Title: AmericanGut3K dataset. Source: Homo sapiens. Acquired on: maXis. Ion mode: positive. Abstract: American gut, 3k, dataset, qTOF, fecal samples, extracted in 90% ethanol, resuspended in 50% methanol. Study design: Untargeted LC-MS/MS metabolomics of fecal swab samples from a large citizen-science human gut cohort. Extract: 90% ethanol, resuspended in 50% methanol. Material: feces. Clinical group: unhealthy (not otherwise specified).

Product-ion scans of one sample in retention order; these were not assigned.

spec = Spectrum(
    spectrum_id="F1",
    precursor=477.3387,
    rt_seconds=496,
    peak_mz=[89.0586, 98.9840, 113.1320, 117.0858, 133.0832, 144.0773, 163.9675, 166.0931, 177.1162, 210.1167, 232.1230, 239.1458, 311.2930, 458.3277],
    rel_int=[82, 32, 32, 29, 46, 66, 44, 77, 100, 30, 52, 39, 56, 30]
)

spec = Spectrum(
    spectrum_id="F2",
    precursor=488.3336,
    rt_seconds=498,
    peak_mz=[102.0679, 133.0863, 175.1318, 184.1416, 199.1312, 227.2103, 230.9378, 283.1783, 284.1412, 341.3409, 362.2254, 477.3502, 486.8209, 488.3295],
    rel_int=[7, 22, 8, 8, 6, 8, 6, 10, 7, 6, 6, 7, 6, 100]
)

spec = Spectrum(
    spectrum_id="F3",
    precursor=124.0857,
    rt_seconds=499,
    peak_mz=[123.0506, 123.9636, 124.0862],
    rel_int=[3, 14, 100]
)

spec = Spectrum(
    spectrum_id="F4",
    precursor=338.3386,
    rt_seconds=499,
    peak_mz=[101.0810, 111.1151, 114.0919, 125.1341, 142.1240, 143.0860, 167.1427, 170.1609, 235.1674, 295.1696, 299.0591, 321.3154, 322.3179, 338.3424],
    rel_int=[10, 11, 8, 6, 9, 6, 7, 9, 6, 6, 6, 17, 12, 100]
)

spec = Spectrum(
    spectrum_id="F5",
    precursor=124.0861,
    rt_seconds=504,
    peak_mz=[83.0575, 113.9652, 124.0873],
    rel_int=[9, 4, 100]
)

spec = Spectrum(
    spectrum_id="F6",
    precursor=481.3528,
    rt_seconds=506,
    peak_mz=[87.0430, 166.0914, 251.2258, 287.2328, 308.2921, 317.2154, 343.1831, 350.2407, 375.1974, 397.2495, 427.2586, 440.3603, 478.2854, 481.3500],
    rel_int=[5, 5, 5, 5, 6, 5, 6, 5, 7, 6, 6, 6, 7, 100]
)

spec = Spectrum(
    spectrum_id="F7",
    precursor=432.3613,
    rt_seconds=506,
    peak_mz=[98.9842, 116.9940, 121.1031, 151.0767, 165.0869, 190.9095, 191.1093, 192.1087, 229.0046, 267.1751, 281.1499, 417.3847, 430.3686, 432.3641],
    rel_int=[100, 14, 7, 14, 12, 8, 70, 9, 9, 21, 7, 7, 9, 35]
)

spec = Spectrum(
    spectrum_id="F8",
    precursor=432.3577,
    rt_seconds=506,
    peak_mz=[85.0890, 97.1018, 98.9833, 99.1170, 116.9966, 152.0895, 159.0091, 164.0864, 164.9889, 189.0928, 191.1062, 196.9799, 325.3175, 432.3633],
    rel_int=[5, 4, 100, 5, 7, 6, 4, 5, 5, 7, 37, 5, 5, 26]
)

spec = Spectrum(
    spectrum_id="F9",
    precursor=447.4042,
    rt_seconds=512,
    peak_mz=[89.0589, 98.1083, 107.0713, 133.0863, 134.0912, 151.0986, 177.1100, 178.1116, 195.1236, 196.1312, 341.3438, 445.2362, 445.3134, 447.4067],
    rel_int=[58, 5, 9, 43, 5, 5, 11, 5, 56, 5, 5, 16, 5, 100]
)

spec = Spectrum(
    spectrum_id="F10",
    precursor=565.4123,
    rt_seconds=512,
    peak_mz=[117.0925, 159.1153, 172.1178, 255.2299, 282.2838, 283.2654, 310.3109, 311.2943, 312.3019, 327.3383, 339.3299, 563.3223, 563.4302, 565.4077],
    rel_int=[14, 10, 15, 10, 25, 15, 58, 71, 23, 19, 29, 11, 11, 100]
)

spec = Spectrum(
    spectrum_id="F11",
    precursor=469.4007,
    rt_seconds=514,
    peak_mz=[77.0066, 125.0601, 135.9734, 155.0978, 177.0837, 196.1161, 227.1972, 265.2617, 298.2436, 340.7054, 435.4594, 466.5302, 467.3754, 467.5013],
    rel_int=[63, 83, 68, 88, 76, 71, 59, 83, 88, 61, 78, 98, 100, 63]
)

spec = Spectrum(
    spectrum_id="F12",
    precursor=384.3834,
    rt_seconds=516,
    peak_mz=[83.0825, 97.0565, 100.0774, 111.1175, 203.1331, 248.2469, 255.0695, 338.3451, 339.3478, 367.3679, 368.3716, 382.1525, 382.3355, 384.3797],
    rel_int=[8, 7, 11, 6, 6, 9, 10, 10, 9, 8, 11, 6, 10, 100]
)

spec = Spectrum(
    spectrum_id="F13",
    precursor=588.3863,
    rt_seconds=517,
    peak_mz=[117.0902, 133.0843, 173.1514, 175.1357, 227.2001, 228.2010, 233.1745, 255.2298, 558.0213, 585.3933, 585.9048, 586.0455, 586.4018, 588.3882],
    rel_int=[15, 9, 5, 11, 77, 8, 7, 8, 19, 8, 10, 18, 12, 100]
)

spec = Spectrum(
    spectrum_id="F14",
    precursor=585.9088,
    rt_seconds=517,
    peak_mz=[78.0692, 115.1108, 117.0906, 199.1604, 227.2022, 228.2025, 247.8171, 255.2220, 345.3494, 558.0185, 577.3884, 583.4051, 583.4506, 585.9106],
    rel_int=[8, 12, 20, 10, 100, 25, 12, 8, 8, 30, 10, 8, 9, 16]
)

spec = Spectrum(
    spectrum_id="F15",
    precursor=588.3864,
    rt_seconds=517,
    peak_mz=[87.0438, 115.1107, 117.0915, 173.1498, 175.1347, 227.2004, 228.2053, 233.1823, 558.0215, 585.3973, 585.9159, 586.0477, 586.4093, 588.3878],
    rel_int=[7, 7, 16, 8, 16, 39, 9, 7, 7, 6, 9, 19, 16, 100]
)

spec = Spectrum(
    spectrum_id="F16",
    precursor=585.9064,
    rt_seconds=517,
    peak_mz=[81.0300, 83.0879, 109.1039, 115.1108, 117.0872, 118.0990, 175.1057, 227.2025, 228.2060, 233.1781, 283.2757, 558.0162, 579.4117, 585.9061],
    rel_int=[20, 15, 9, 11, 12, 9, 12, 100, 17, 11, 12, 11, 8, 50]
)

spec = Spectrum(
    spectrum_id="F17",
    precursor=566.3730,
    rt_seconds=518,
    peak_mz=[117.0578, 133.0851, 146.1096, 227.2008, 228.2035, 255.2269, 281.2890, 282.2807, 283.2720, 309.3370, 310.3100, 311.2970, 563.3742, 566.3720],
    rel_int=[9, 10, 7, 80, 21, 10, 15, 35, 7, 7, 20, 9, 8, 100]
)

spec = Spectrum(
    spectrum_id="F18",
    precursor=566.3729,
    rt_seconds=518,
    peak_mz=[81.0709, 117.0899, 133.0855, 227.1999, 228.2097, 233.1718, 282.2793, 310.3094, 311.3023, 327.3355, 369.2338, 564.4004, 564.8523, 566.3732],
    rel_int=[4, 6, 5, 45, 5, 6, 14, 6, 6, 4, 5, 5, 4, 100]
)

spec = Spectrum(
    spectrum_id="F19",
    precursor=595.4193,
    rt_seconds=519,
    peak_mz=[87.0451, 117.0883, 164.1506, 233.1747, 283.2657, 310.3110, 311.3032, 339.3256, 340.3296, 341.3146, 577.4631, 578.4706, 593.5950, 595.4174],
    rel_int=[8, 11, 6, 9, 6, 20, 9, 100, 26, 5, 8, 7, 17, 69]
)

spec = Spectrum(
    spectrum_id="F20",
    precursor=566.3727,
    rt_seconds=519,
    peak_mz=[201.1151, 227.2021, 259.2446, 282.2825, 283.2607, 310.3116, 311.2966, 311.3148, 337.2248, 563.3787, 563.4900, 564.3510, 564.3978, 566.3722],
    rel_int=[4, 39, 5, 21, 7, 14, 9, 13, 6, 6, 4, 7, 10, 100]
)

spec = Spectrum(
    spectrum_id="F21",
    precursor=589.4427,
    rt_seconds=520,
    peak_mz=[115.0737, 115.1124, 117.0899, 121.0999, 173.1527, 175.1333, 176.1355, 233.1734, 310.3134, 339.3363, 557.9999, 586.0482, 586.4076, 587.4119],
    rel_int=[20, 80, 100, 14, 39, 59, 13, 50, 19, 14, 16, 33, 18, 23]
)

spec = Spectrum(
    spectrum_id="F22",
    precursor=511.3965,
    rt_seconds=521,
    peak_mz=[84.0453, 87.0432, 129.1256, 139.1496, 196.9650, 256.2588, 285.3046, 292.2393, 311.1837, 341.3795, 493.4514, 508.5457, 509.5392, 511.3991],
    rel_int=[2, 2, 2, 2, 2, 3, 2, 2, 2, 2, 2, 7, 4, 100]
)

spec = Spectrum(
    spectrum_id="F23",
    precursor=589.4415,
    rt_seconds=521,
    peak_mz=[99.0782, 108.0861, 115.1114, 117.0893, 173.1525, 175.1320, 227.1988, 233.1744, 310.3155, 349.2647, 367.2602, 558.0106, 586.0563, 587.4128],
    rel_int=[11, 12, 54, 100, 53, 45, 34, 40, 17, 12, 11, 17, 16, 25]
)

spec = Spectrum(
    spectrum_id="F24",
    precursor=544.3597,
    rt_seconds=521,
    peak_mz=[81.0304, 133.0833, 175.0987, 227.1997, 244.1624, 311.3004, 363.2553, 383.0337, 429.7877, 529.3538, 541.3812, 542.3758, 542.4611, 544.3618],
    rel_int=[8, 8, 9, 16, 9, 20, 8, 9, 9, 8, 19, 14, 9, 100]
)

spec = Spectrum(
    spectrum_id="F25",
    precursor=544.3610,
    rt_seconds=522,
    peak_mz=[101.0948, 110.1050, 133.0873, 142.0370, 227.2136, 228.2026, 255.1610, 312.2974, 380.2377, 430.2473, 507.3567, 541.4012, 542.3775, 544.3580],
    rel_int=[9, 9, 10, 9, 19, 12, 9, 13, 10, 9, 9, 9, 22, 100]
)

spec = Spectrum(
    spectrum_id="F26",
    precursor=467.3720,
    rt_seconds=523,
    peak_mz=[89.0544, 95.0825, 126.0248, 147.1171, 225.0439, 225.1564, 228.1995, 299.0866, 345.3465, 358.0905, 445.1684, 456.4068, 465.2941, 467.3722],
    rel_int=[4, 6, 5, 7, 5, 5, 4, 5, 5, 4, 5, 4, 5, 100]
)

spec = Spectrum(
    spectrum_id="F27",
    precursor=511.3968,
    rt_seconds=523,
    peak_mz=[81.0706, 127.0733, 128.0733, 227.2002, 255.2298, 256.2585, 273.2077, 283.1736, 283.2614, 330.1911, 508.5502, 509.3576, 509.5468, 511.3922],
    rel_int=[7, 8, 6, 18, 6, 8, 6, 10, 6, 8, 29, 8, 6, 100]
)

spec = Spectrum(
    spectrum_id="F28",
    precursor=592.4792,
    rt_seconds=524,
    peak_mz=[115.1134, 117.0922, 171.1383, 175.1305, 199.1694, 200.1719, 227.2001, 228.2009, 255.2307, 310.3090, 327.3399, 349.2591, 589.3601, 592.4821],
    rel_int=[16, 24, 43, 21, 73, 16, 100, 13, 39, 15, 9, 8, 8, 59]
)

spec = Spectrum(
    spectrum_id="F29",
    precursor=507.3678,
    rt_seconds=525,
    peak_mz=[227.1989, 235.2408, 248.2860, 256.2618, 272.2119, 285.3092, 311.2978, 374.3130, 457.2883, 504.2900, 504.4668, 505.3398, 505.3833, 507.3675],
    rel_int=[19, 9, 11, 8, 10, 12, 12, 10, 8, 22, 10, 24, 9, 100]
)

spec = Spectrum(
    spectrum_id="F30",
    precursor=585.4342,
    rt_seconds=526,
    peak_mz=[95.0873, 117.0896, 175.1369, 177.1125, 230.8224, 273.1750, 331.9550, 393.9717, 475.9834, 558.0130, 582.5705, 583.3604, 583.4180, 585.4332],
    rel_int=[7, 8, 7, 8, 7, 7, 9, 12, 8, 30, 7, 10, 8, 100]
)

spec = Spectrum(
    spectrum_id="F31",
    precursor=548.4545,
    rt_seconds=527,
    peak_mz=[99.0806, 146.1125, 199.1675, 227.2000, 233.1752, 255.2367, 270.1378, 282.2829, 311.2927, 349.2589, 474.4299, 494.0110, 546.4125, 548.4487],
    rel_int=[15, 12, 100, 88, 23, 14, 11, 15, 29, 12, 10, 13, 10, 32]
)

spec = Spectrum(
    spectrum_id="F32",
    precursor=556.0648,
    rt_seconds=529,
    peak_mz=[117.0896, 146.1141, 175.1402, 215.1438, 221.1563, 228.1975, 233.1731, 273.1860, 280.2596, 411.2301, 537.4818, 553.4074, 554.4130, 554.4781],
    rel_int=[25, 8, 6, 9, 5, 4, 6, 6, 4, 4, 4, 100, 27, 8]
)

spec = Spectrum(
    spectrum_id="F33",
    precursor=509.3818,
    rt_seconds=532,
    peak_mz=[142.0352, 207.1261, 211.2082, 254.2508, 256.2650, 262.2607, 313.3030, 339.2911, 379.8231, 424.7366, 436.2321, 456.4118, 507.3258, 509.3784],
    rel_int=[8, 10, 8, 13, 8, 15, 9, 14, 9, 8, 9, 10, 9, 100]
)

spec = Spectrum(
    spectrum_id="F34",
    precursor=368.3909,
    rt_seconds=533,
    peak_mz=[83.0810, 84.0875, 91.0596, 127.0384, 135.1012, 183.1855, 187.1416, 238.2270, 349.3228, 355.2240, 366.1442, 368.3934],
    rel_int=[6, 6, 5, 7, 10, 4, 5, 9, 7, 6, 4, 100]
)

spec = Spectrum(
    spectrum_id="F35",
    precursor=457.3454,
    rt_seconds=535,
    peak_mz=[151.1558, 226.0124, 248.8589, 255.2388, 288.2601, 289.1561, 291.0972, 343.1580, 389.2575, 391.2630, 395.2764, 411.2798, 455.2020, 457.3444],
    rel_int=[7, 6, 5, 8, 6, 14, 5, 5, 5, 6, 4, 6, 7, 100]
)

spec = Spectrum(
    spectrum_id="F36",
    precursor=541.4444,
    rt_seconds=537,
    peak_mz=[99.0810, 112.1129, 142.0272, 186.9256, 200.1759, 227.0921, 256.2631, 282.2809, 371.1278, 538.5342, 539.3574, 539.4291, 539.5292, 541.4406],
    rel_int=[9, 11, 9, 9, 10, 9, 25, 13, 11, 33, 13, 100, 14, 99]
)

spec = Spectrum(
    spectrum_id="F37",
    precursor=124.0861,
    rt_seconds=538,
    peak_mz=[88.0612, 122.0975, 124.0860],
    rel_int=[2, 2, 100]
)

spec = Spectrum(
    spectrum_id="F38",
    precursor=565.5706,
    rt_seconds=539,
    peak_mz=[262.2460, 280.2627, 281.2942, 282.2803, 283.2810, 299.3049, 309.3281, 310.3104, 311.3144, 327.3337, 562.3239, 562.4751, 563.5103, 565.5693],
    rel_int=[10, 23, 14, 93, 13, 12, 17, 99, 20, 10, 14, 10, 12, 100]
)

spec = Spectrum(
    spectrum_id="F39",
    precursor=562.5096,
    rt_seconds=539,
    peak_mz=[125.0855, 175.1346, 279.2327, 280.2645, 281.2698, 282.2806, 283.2711, 299.3079, 309.3292, 310.3106, 311.3098, 559.3795, 560.3763, 560.4236],
    rel_int=[16, 23, 39, 16, 18, 100, 15, 23, 19, 52, 31, 85, 50, 14]
)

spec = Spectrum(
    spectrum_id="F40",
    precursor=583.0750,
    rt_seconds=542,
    peak_mz=[81.0313, 117.0906, 118.0937, 244.1680, 273.1884, 279.2762, 282.2784, 549.5499, 558.0204, 566.5407, 580.5144, 581.2657, 581.3727, 581.5305],
    rel_int=[82, 60, 43, 45, 69, 44, 71, 40, 100, 48, 70, 48, 40, 49]
)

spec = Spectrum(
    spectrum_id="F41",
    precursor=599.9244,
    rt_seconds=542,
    peak_mz=[87.0454, 175.1300, 212.9974, 222.1351, 227.2001, 228.2117, 255.2296, 283.2596, 363.1760, 395.1477, 427.2884, 558.0174, 595.2184, 597.4390],
    rel_int=[27, 22, 21, 20, 40, 27, 100, 22, 22, 20, 20, 24, 24, 30]
)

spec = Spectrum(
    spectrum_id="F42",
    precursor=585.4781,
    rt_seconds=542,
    peak_mz=[162.9627, 175.1333, 186.1267, 233.1692, 255.2427, 280.2693, 476.9420, 544.3958, 558.0111, 564.5680, 581.5814, 582.8703, 583.3923, 583.4557],
    rel_int=[35, 33, 52, 41, 34, 34, 28, 29, 100, 30, 28, 39, 35, 61]
)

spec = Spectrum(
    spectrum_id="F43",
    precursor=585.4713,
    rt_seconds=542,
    peak_mz=[81.0696, 163.1598, 233.1747, 558.0116, 564.5529, 566.5663, 582.4161, 582.5326, 582.9073, 583.3994, 583.4547, 583.6017, 583.9029, 585.4719],
    rel_int=[7, 6, 8, 8, 6, 5, 6, 6, 5, 15, 6, 5, 5, 100]
)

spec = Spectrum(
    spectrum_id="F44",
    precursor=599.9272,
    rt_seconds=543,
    peak_mz=[87.0453, 167.0933, 197.0242, 200.1174, 220.8942, 227.2035, 255.2328, 256.2346, 301.1978, 315.2209, 435.3666, 499.7392, 597.4613, 599.9338],
    rel_int=[35, 21, 25, 21, 21, 91, 100, 30, 36, 26, 21, 21, 34, 28]
)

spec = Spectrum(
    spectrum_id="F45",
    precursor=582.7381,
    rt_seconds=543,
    peak_mz=[81.0307, 101.0955, 117.0901, 118.0929, 175.1311, 233.1756, 255.2284, 299.3010, 311.3123, 562.5084, 579.5426, 580.3928, 580.5198, 580.8975],
    rel_int=[44, 23, 59, 23, 21, 55, 30, 23, 26, 25, 40, 100, 49, 34]
)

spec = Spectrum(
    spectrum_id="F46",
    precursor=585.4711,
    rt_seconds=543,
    peak_mz=[117.0911, 186.1200, 229.1560, 247.8269, 255.1616, 273.1852, 331.2285, 467.3091, 558.0158, 582.4011, 582.8798, 583.4006, 583.4507, 585.4734],
    rel_int=[18, 4, 4, 4, 5, 6, 4, 9, 9, 10, 4, 7, 5, 100]
)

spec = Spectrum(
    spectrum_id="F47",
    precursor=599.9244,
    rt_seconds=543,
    peak_mz=[87.0436, 117.0872, 137.1040, 199.1626, 227.2010, 255.2315, 298.2808, 312.3245, 525.1406, 543.3743, 555.4428, 568.9785, 597.4363, 599.9216],
    rel_int=[36, 18, 10, 15, 100, 36, 10, 14, 10, 11, 11, 11, 18, 50]
)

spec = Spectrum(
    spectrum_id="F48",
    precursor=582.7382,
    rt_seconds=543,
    peak_mz=[81.0315, 87.0454, 89.0617, 117.0894, 282.2897, 302.2099, 310.3071, 324.2901, 455.9924, 558.0215, 561.5066, 580.3901, 580.5031, 580.8893],
    rel_int=[28, 19, 26, 54, 29, 19, 22, 23, 19, 36, 23, 49, 35, 100]
)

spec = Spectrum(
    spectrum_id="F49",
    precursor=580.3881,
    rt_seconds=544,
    peak_mz=[81.0327, 95.0850, 186.1234, 215.1421, 227.2002, 228.2090, 255.2311, 282.2749, 324.2911, 387.3083, 562.5109, 563.5536, 564.5392, 580.3889],
    rel_int=[5, 6, 8, 8, 6, 6, 14, 5, 9, 6, 5, 5, 5, 100]
)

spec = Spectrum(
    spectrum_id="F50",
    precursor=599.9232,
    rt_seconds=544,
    peak_mz=[87.0452, 88.0482, 133.0876, 183.1754, 227.1630, 227.2023, 255.2288, 283.2651, 312.3258, 445.0969, 489.3459, 596.4048, 596.6061, 599.9260],
    rel_int=[60, 54, 56, 40, 31, 61, 64, 65, 35, 43, 40, 33, 45, 100]
)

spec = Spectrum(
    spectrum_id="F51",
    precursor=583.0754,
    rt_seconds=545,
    peak_mz=[81.0314, 186.1201, 227.2003, 228.1549, 233.1722, 255.2315, 282.2746, 300.2909, 447.2930, 558.0228, 564.5345, 580.3896, 580.8881, 581.3983],
    rel_int=[14, 17, 10, 10, 9, 16, 9, 9, 11, 12, 9, 100, 75, 30]
)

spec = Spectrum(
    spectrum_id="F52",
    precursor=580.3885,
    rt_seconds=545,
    peak_mz=[117.0900, 133.0863, 176.1353, 186.1196, 215.1462, 227.1963, 255.2321, 273.1885, 308.2961, 324.2850, 563.3997, 578.4115, 578.4705, 580.3893],
    rel_int=[6, 9, 5, 9, 15, 8, 9, 7, 5, 6, 7, 10, 8, 100]
)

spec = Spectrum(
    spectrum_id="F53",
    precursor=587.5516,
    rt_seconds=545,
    peak_mz=[267.9456, 348.2541, 366.2583, 419.1245, 455.9928, 475.1699, 558.0215, 559.0129, 584.4584, 585.3934, 585.4680, 585.6157, 586.0461, 587.5496],
    rel_int=[3, 3, 3, 5, 6, 3, 11, 3, 5, 12, 13, 3, 12, 100]
)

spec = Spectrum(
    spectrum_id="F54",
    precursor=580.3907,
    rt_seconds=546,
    peak_mz=[117.0925, 185.1213, 186.1240, 227.2010, 255.1597, 255.2322, 280.2673, 282.2780, 296.2601, 429.2827, 577.9078, 578.4077, 578.4877, 580.3867],
    rel_int=[12, 7, 13, 19, 6, 12, 7, 9, 6, 6, 8, 12, 6, 100]
)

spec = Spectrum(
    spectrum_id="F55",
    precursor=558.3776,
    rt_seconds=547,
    peak_mz=[87.0452, 124.0800, 227.2008, 231.1652, 285.8162, 301.7021, 357.2836, 377.2168, 427.3683, 515.3245, 543.4830, 556.3688, 556.4523, 558.3776],
    rel_int=[10, 8, 8, 6, 7, 7, 9, 6, 6, 6, 5, 13, 11, 100]
)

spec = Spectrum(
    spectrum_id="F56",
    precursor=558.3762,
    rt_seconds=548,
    peak_mz=[87.0424, 117.0901, 121.1064, 124.0871, 209.0290, 247.1657, 255.2316, 256.2412, 282.2839, 357.2765, 542.5113, 556.3671, 556.5298, 558.3795],
    rel_int=[12, 14, 10, 44, 9, 11, 22, 12, 12, 10, 11, 16, 11, 100]
)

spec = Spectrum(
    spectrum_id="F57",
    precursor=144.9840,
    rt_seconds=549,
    peak_mz=[103.9544, 121.9657, 122.9700, 123.9623, 131.9606, 144.9825],
    rel_int=[1, 100, 4, 1, 11, 41]
)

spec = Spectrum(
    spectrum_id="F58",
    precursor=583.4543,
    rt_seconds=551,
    peak_mz=[124.1194, 175.1320, 215.8143, 233.1700, 299.3024, 351.2378, 558.0229, 580.3823, 580.5231, 580.5587, 581.2645, 581.4380, 581.5521, 583.4514],
    rel_int=[7, 9, 7, 9, 7, 6, 10, 10, 12, 11, 6, 48, 8, 100]
)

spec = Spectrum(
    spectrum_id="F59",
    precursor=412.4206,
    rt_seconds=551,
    peak_mz=[107.0843, 119.0865, 307.1892, 315.1972, 341.2581, 349.2049, 371.1655, 374.3559, 393.3506, 394.4056, 395.3669, 396.3827, 410.3846, 412.4154],
    rel_int=[8, 11, 8, 7, 6, 6, 11, 7, 5, 10, 6, 5, 6, 100]
)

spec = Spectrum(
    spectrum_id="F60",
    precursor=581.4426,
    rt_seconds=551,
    peak_mz=[87.0455, 243.1601, 279.2340, 281.2620, 282.2814, 283.2686, 310.3157, 325.2934, 415.2306, 453.2054, 562.5203, 579.2667, 579.5426, 581.4398],
    rel_int=[3, 2, 3, 1, 2, 2, 2, 1, 1, 2, 2, 1, 2, 100]
)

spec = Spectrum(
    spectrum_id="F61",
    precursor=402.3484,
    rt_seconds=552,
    peak_mz=[80.0645, 81.0686, 85.1001, 136.0529, 137.0604, 138.0696, 148.0842, 163.0729, 177.0900, 191.1090, 232.0697, 254.8513, 313.1535, 402.3534],
    rel_int=[4, 5, 5, 5, 54, 17, 4, 5, 16, 9, 4, 5, 6, 100]
)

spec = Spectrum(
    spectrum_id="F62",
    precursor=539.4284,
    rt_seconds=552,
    peak_mz=[87.0453, 252.2507, 264.2715, 281.2984, 282.2799, 283.2830, 299.3007, 300.3152, 479.3057, 536.4813, 536.6042, 537.2556, 537.5349, 539.4313],
    rel_int=[7, 4, 5, 8, 44, 22, 12, 5, 5, 5, 5, 13, 24, 100]
)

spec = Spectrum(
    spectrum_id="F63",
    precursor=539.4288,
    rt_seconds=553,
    peak_mz=[87.0438, 95.0811, 177.1680, 198.9091, 282.2775, 283.3002, 355.0711, 418.8014, 433.0485, 479.3215, 536.3625, 537.4163, 537.5262, 539.4340],
    rel_int=[11, 8, 9, 12, 99, 10, 8, 9, 9, 8, 16, 8, 56, 100]
)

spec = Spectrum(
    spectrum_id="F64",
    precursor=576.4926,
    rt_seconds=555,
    peak_mz=[81.0322, 227.2018, 228.2029, 229.1406, 279.2303, 283.2630, 351.3582, 399.2213, 491.0192, 569.4496, 573.3627, 573.4564, 574.3594, 574.4603],
    rel_int=[20, 100, 13, 14, 13, 24, 17, 12, 11, 11, 39, 14, 21, 11]
)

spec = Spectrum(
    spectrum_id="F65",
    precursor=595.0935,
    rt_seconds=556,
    peak_mz=[99.0815, 108.0860, 117.0903, 138.1100, 175.1296, 186.1233, 204.1502, 215.1443, 233.1788, 244.1655, 291.2151, 302.2065, 310.3155, 311.3156],
    rel_int=[21, 23, 100, 15, 56, 40, 15, 21, 14, 18, 19, 13, 35, 13]
)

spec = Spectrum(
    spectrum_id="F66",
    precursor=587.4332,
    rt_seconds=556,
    peak_mz=[117.0913, 146.1101, 175.1308, 233.1727, 291.2122, 367.2770, 549.5043, 558.0135, 559.0364, 584.4156, 584.4500, 584.4850, 585.3951, 587.4301],
    rel_int=[100, 19, 50, 42, 34, 26, 19, 35, 21, 26, 22, 22, 33, 30]
)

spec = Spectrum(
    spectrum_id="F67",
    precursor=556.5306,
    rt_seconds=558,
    peak_mz=[240.2681, 252.2638, 270.2803, 271.2857, 286.2722, 288.2835, 294.2747, 520.5092, 538.4609, 538.5171, 539.5253, 540.5106, 554.4225, 556.5320],
    rel_int=[4, 13, 19, 4, 3, 5, 3, 17, 4, 63, 17, 4, 9, 100]
)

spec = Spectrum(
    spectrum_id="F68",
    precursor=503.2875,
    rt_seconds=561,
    peak_mz=[101.0614, 171.0196, 219.1160, 328.2435, 339.2954, 399.2258, 400.3825, 432.9969, 443.2549, 485.3509, 486.3508, 501.2028, 501.3382, 503.2852],
    rel_int=[7, 11, 6, 7, 6, 6, 8, 7, 6, 6, 6, 9, 37, 100]
)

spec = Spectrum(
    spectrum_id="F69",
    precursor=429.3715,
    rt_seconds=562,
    peak_mz=[137.0949, 161.0983, 165.0897, 173.1299, 177.0868, 192.0721, 205.1234, 219.1343, 285.2009, 289.1827, 295.1568, 325.2737, 427.3025, 429.3667],
    rel_int=[15, 13, 46, 15, 17, 10, 27, 11, 11, 11, 10, 12, 84, 100]
)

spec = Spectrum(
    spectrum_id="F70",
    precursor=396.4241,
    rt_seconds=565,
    peak_mz=[81.0708, 89.0577, 121.0645, 172.1628, 182.0945, 200.9943, 208.2208, 252.1349, 321.1640, 339.3006, 349.3001, 394.2149, 396.4192],
    rel_int=[7, 8, 10, 10, 9, 6, 8, 10, 10, 7, 11, 5, 100]
)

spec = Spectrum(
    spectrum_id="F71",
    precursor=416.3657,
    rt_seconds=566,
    peak_mz=[80.9482, 119.0840, 122.0766, 123.0780, 137.0559, 151.0755, 152.0768, 177.0905, 191.1043, 267.2083, 311.3878, 339.2648, 340.2660, 416.3615],
    rel_int=[9, 13, 11, 8, 8, 100, 9, 20, 35, 9, 8, 11, 9, 80]
)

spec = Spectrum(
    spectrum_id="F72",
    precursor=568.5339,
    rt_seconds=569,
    peak_mz=[252.2698, 264.2653, 281.2939, 282.2827, 283.2834, 299.3050, 309.3326, 310.3107, 311.3098, 327.3318, 550.5209, 551.5347, 565.5624, 566.5682],
    rel_int=[16, 55, 12, 100, 13, 12, 11, 86, 17, 16, 16, 26, 88, 71]
)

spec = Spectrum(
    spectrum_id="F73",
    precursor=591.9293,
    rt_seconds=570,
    peak_mz=[175.1334, 255.2288, 304.7714, 308.3041, 310.3135, 311.3004, 351.2437, 426.8178, 588.3983, 588.5568, 589.3455, 589.4357, 590.3634, 590.4019],
    rel_int=[35, 39, 31, 30, 100, 49, 36, 30, 31, 52, 88, 76, 33, 76]
)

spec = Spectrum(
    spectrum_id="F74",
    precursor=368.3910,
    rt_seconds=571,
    peak_mz=[88.0749, 91.0583, 117.0928, 183.1828, 207.2083, 216.9133, 243.1093, 291.1319, 313.3318, 324.3424, 341.1546, 349.3134, 350.3137, 368.3880],
    rel_int=[7, 7, 7, 6, 6, 6, 6, 4, 4, 7, 6, 5, 4, 100]
)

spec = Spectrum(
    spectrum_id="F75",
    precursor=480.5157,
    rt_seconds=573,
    peak_mz=[98.9838, 177.0941, 181.1572, 181.9494, 237.2262, 255.1330, 266.0775, 299.1359, 311.1350, 328.3831, 367.3058, 432.3009, 465.3321, 480.5178],
    rel_int=[13, 8, 9, 7, 8, 7, 9, 7, 19, 8, 7, 7, 16, 100]
)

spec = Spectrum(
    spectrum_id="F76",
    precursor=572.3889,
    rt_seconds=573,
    peak_mz=[227.1991, 255.2564, 284.2920, 297.2435, 332.0294, 552.5366, 553.2800, 553.5700, 569.3106, 569.3952, 570.4944, 570.5411, 570.5969, 572.3961],
    rel_int=[16, 10, 12, 12, 9, 40, 9, 17, 15, 11, 21, 27, 11, 100]
)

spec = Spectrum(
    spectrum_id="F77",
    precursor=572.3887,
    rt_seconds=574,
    peak_mz=[95.0837, 284.2917, 327.3027, 525.9821, 534.5247, 535.5389, 552.5355, 553.5504, 569.4057, 569.4782, 570.4059, 570.4492, 570.5523, 572.3886],
    rel_int=[14, 35, 15, 11, 13, 12, 21, 23, 12, 15, 11, 13, 64, 100]
)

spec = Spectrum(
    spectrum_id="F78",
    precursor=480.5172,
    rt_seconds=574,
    peak_mz=[89.0572, 98.9865, 125.0568, 143.0860, 227.1988, 228.2218, 257.9265, 269.1742, 321.1510, 370.3631, 462.3757, 477.2874, 478.3224, 480.5169],
    rel_int=[6, 11, 6, 6, 10, 6, 8, 5, 7, 7, 5, 11, 7, 100]
)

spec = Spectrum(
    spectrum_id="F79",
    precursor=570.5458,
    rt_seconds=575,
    peak_mz=[87.0446, 227.1983, 240.2718, 266.2794, 267.2991, 268.2652, 284.2960, 302.3062, 534.5217, 550.5173, 552.5312, 553.5411, 568.5296, 570.5478],
    rel_int=[8, 11, 10, 18, 8, 18, 29, 8, 15, 7, 44, 10, 10, 100]
)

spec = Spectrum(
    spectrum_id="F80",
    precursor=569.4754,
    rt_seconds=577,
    peak_mz=[266.2828, 282.2780, 284.2972, 302.3044, 310.3208, 326.3080, 350.6612, 431.0484, 534.5334, 552.5308, 553.5310, 566.5675, 567.4695, 569.4747],
    rel_int=[21, 10, 17, 10, 9, 9, 7, 7, 21, 42, 16, 14, 17, 100]
)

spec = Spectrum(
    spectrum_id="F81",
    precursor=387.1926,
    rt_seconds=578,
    peak_mz=[81.0684, 137.1331, 149.1262, 172.1056, 172.1451, 197.0823, 325.8580, 341.0705, 341.1935, 342.2012, 368.9786, 385.2133, 385.2539, 387.1968],
    rel_int=[6, 5, 5, 5, 9, 7, 7, 5, 13, 9, 6, 11, 33, 100]
)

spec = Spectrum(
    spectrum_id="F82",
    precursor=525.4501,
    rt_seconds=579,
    peak_mz=[145.0845, 184.9263, 267.1526, 270.2368, 280.2699, 312.3027, 364.2305, 405.2514, 423.3128, 470.8361, 482.3105, 523.2809, 523.3197, 525.4495],
    rel_int=[9, 9, 7, 6, 6, 8, 10, 11, 7, 7, 6, 7, 6, 100]
)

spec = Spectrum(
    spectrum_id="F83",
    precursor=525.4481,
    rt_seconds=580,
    peak_mz=[89.0598, 124.1253, 245.1557, 271.2065, 282.2755, 327.2231, 453.1503, 460.5298, 483.3723, 509.4031, 523.4327, 523.5280, 523.8369, 525.4474],
    rel_int=[7, 8, 9, 5, 6, 5, 6, 6, 6, 10, 6, 6, 8, 100]
)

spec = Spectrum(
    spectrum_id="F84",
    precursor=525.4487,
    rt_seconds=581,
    peak_mz=[98.9824, 133.0884, 227.1943, 277.2981, 311.2983, 441.2058, 477.0647, 481.3483, 507.4207, 508.5114, 523.2589, 523.3182, 523.4227, 525.4449],
    rel_int=[9, 8, 8, 7, 7, 7, 8, 9, 13, 7, 19, 11, 10, 100]
)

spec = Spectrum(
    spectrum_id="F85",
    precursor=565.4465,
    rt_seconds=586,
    peak_mz=[133.0844, 228.1998, 282.2779, 284.2938, 299.3045, 309.3245, 310.3135, 326.2657, 529.3914, 562.3346, 563.3487, 563.4208, 563.5972, 565.4420],
    rel_int=[2, 4, 8, 2, 2, 4, 10, 3, 2, 8, 6, 2, 3, 100]
)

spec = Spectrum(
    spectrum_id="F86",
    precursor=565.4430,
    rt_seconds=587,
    peak_mz=[87.0426, 263.2726, 282.2385, 282.2797, 283.2801, 299.3074, 310.3059, 311.3156, 327.3407, 367.1991, 562.3337, 563.3206, 563.3824, 565.4487],
    rel_int=[17, 13, 15, 34, 16, 21, 45, 24, 21, 13, 35, 27, 24, 100]
)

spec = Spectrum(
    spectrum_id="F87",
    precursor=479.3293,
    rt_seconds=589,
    peak_mz=[98.9853, 116.9912, 124.9380, 189.1636, 227.1988, 267.1711, 311.2092, 312.1490, 376.3912, 401.1337, 431.3036, 436.3784, 436.9769, 476.3937],
    rel_int=[100, 13, 39, 14, 15, 24, 12, 16, 17, 13, 15, 12, 14, 13]
)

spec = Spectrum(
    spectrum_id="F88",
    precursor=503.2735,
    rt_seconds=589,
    peak_mz=[171.0198, 177.1106, 236.0639, 283.1665, 341.1940, 366.9911, 399.2365, 400.2439, 458.2902, 465.2342, 500.9948, 501.3416, 501.3882, 501.4229],
    rel_int=[32, 25, 29, 32, 26, 51, 84, 26, 25, 36, 28, 100, 48, 75]
)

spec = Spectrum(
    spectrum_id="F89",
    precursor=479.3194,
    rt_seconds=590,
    peak_mz=[98.9807, 107.0863, 109.0982, 121.1018, 124.9379, 169.1893, 240.2298, 267.1711, 283.2641, 311.0230, 435.3838, 437.3713, 477.3284, 479.3210],
    rel_int=[39, 7, 6, 7, 7, 7, 6, 6, 5, 6, 8, 6, 6, 100]
)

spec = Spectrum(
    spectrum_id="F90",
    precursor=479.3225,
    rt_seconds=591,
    peak_mz=[81.0702, 87.0405, 98.9847, 124.9368, 140.0744, 253.0430, 269.1629, 283.2591, 298.2241, 311.1277, 390.4404, 396.2725, 419.2407, 479.3238],
    rel_int=[7, 5, 8, 12, 8, 7, 6, 7, 6, 8, 6, 6, 5, 100]
)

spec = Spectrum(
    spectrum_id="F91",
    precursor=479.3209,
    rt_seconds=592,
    peak_mz=[85.1035, 90.0616, 97.1007, 98.9845, 124.9334, 206.9035, 209.1335, 267.1746, 311.1362, 435.3557, 462.4810, 474.7984, 477.0346, 479.3237],
    rel_int=[6, 7, 6, 46, 9, 9, 7, 16, 9, 14, 7, 8, 6, 100]
)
